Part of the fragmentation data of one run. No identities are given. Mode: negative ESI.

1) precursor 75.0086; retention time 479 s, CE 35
Mass|relative abundance
58.7425|26.6
72.5493|25.5
75.0083|100.0

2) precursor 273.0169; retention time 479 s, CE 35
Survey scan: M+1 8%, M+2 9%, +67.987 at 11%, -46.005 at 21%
Mass|relative abundance
55.0086|24.5
61.9879|78.8
87.9591|24.9
92.9954|50.3
128.9954|24.8
169.0079|100.0
252.7627|30.8

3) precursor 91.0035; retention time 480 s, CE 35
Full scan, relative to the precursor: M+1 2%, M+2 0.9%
Mass|relative abundance
50.0634|100.0
50.5588|93.7
56.0971|86.5
70.5358|95.4
70.6403|92.2

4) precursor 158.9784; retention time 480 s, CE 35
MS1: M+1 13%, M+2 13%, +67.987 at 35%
Mass|relative abundance
68.9952|8.8
102.9883|100.0
130.9832|55.1
131.9424|6.7

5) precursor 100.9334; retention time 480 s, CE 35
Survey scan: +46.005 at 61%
Mass|relative abundance
54.2880|97.5
58.5409|87.5
58.5926|93.9
90.9086|100.0

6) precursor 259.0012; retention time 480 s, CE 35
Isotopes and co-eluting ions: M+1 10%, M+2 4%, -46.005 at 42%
Mass|relative abundance
58.9585|23.4
61.9879|27.5
82.8662|11.2
102.9485|88.4
146.9383|60.9
151.8857|12.1
154.9923|100.0
158.8150|14.0
174.9987|65.6
185.0685|12.3
192.2403|14.3
195.0044|12.4
206.0033|12.6
217.0087|12.3

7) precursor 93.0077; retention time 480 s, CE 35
Mass|relative abundance
57.0169|78.5
57.1130|70.9
72.5678|100.0
76.7759|75.5
77.7302|71.7
78.1064|72.8
79.4665|74.9
84.1592|79.4
89.2649|66.7

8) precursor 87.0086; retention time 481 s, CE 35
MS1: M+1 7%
Mass|relative abundance
51.2588|98.9
56.9990|100.0
58.8361|98.3

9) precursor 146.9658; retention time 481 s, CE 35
Mass|relative abundance
61.9881|100.0

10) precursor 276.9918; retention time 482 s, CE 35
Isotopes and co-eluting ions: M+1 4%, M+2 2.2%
Mass|relative abundance
61.9880|3.3
77.9543|2.3
87.9896|2.5
105.1181|2.2
109.1305|2.5
162.9985|4.0
175.0470|3.2
192.9891|100.0
212.9955|3.0

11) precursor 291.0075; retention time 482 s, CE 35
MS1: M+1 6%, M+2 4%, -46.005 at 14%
Mass|relative abundance
57.8971|6.1
60.9603|5.7
61.0683|5.5
61.9879|10.9
87.0084|6.6
92.9952|7.7
103.9879|5.4
116.9955|26.9
134.0328|5.4
158.1898|7.1
166.9922|66.2
171.9373|5.6
182.9874|6.7
186.9985|100.0
207.0044|34.9
227.0104|7.8

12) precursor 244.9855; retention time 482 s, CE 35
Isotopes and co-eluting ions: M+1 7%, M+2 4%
Mass|relative abundance
59.0417|6.8
61.9879|8.6
68.9953|18.8
96.1184|6.6
180.9892|100.0
200.1263|6.9
204.9890|15.7

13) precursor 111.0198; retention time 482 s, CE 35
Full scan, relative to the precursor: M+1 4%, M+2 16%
Mass|relative abundance
51.9269|53.0
64.0574|50.9
79.9570|88.9
111.0196|100.0

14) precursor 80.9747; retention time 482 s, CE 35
Mass|relative abundance
56.0709|88.3
58.7009|91.8
63.8842|91.0
64.0861|100.0
65.5794|99.6
74.1636|94.6
78.3880|89.7

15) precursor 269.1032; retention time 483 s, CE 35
Mass|relative abundance
52.9749|67.8
61.9879|79.3
64.0625|71.8
154.9921|100.0
159.0658|86.3
181.1224|83.7

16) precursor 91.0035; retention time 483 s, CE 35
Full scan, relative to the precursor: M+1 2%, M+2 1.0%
Mass|relative abundance
51.1993|94.1
52.4320|93.9
58.1083|85.4
78.7495|100.0
86.1672|80.7

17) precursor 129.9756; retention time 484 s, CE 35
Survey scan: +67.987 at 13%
Mass|relative abundance
61.9881|100.0

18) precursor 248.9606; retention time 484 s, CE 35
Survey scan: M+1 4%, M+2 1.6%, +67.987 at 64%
Mass|relative abundance
61.0199|3.6
61.9879|4.1
92.9196|5.7
112.9853|100.0
120.9998|3.5
136.9090|4.4
200.8752|4.6
223.1677|3.5

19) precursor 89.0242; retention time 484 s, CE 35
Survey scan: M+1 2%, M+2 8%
Mass|relative abundance
61.6430|17.1
63.2113|17.2
73.2935|16.0
89.0242|100.0

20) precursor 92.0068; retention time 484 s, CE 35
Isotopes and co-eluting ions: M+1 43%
Mass|relative abundance
51.8440|87.7
54.0957|97.7
59.9428|84.1
63.5008|100.0
73.4963|91.6
73.5217|98.3
79.3390|86.1

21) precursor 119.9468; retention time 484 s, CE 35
Mass|relative abundance
61.9881|100.0
67.9319|5.5
90.0031|5.1
100.8813|4.7

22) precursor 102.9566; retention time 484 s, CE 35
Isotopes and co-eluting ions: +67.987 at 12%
Mass|relative abundance
51.5849|94.6
63.6840|84.2
70.9900|100.0
75.4199|94.0
93.2248|87.8
98.9480|90.8

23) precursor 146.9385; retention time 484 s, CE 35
Mass|relative abundance
61.9881|100.0

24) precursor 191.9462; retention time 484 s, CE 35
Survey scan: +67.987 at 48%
Mass|relative abundance
54.0752|9.1
56.0530|11.3
61.9881|100.0
100.1232|9.0
154.9011|9.0
157.9528|9.2

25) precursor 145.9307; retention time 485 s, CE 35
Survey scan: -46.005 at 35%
Mass|relative abundance
61.9881|100.0
87.9449|18.3
100.9332|24.4
101.9333|35.9
120.0581|18.3

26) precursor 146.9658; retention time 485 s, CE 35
Mass|relative abundance
61.9881|100.0

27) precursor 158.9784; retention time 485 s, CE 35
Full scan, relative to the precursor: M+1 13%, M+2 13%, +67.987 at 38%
Mass|relative abundance
58.0068|6.8
68.9954|11.9
73.9114|7.0
86.9935|11.4
102.9884|100.0
106.9053|6.9
130.9834|63.1

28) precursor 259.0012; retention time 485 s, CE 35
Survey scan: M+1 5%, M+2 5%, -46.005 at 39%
Mass|relative abundance
58.9585|14.5
61.9879|28.4
62.9197|8.7
102.9485|64.6
146.9385|64.8
152.1030|9.7
154.9921|100.0
174.9985|46.8
195.0049|12.7

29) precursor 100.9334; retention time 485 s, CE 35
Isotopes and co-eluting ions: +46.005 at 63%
Mass|relative abundance
51.1977|83.6
54.4852|75.4
61.1696|83.9
63.8248|87.0
67.0662|86.6
74.9834|79.0
77.3794|72.3
84.8885|91.2
85.5393|100.0
86.4992|85.7

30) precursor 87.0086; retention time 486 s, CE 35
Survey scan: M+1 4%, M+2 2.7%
Mass|relative abundance
67.7285|76.7
70.1775|82.0
70.2348|80.9
75.3131|80.4
78.1759|87.1
87.0084|100.0

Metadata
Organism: Vibrio cholerae
MS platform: Thermo Fusion Orbitrap
Sample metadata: material: bacterial cells; method: rp neg; strain: N16961 background; factor: mutanat; sample source: Bacterial origin
Dataset: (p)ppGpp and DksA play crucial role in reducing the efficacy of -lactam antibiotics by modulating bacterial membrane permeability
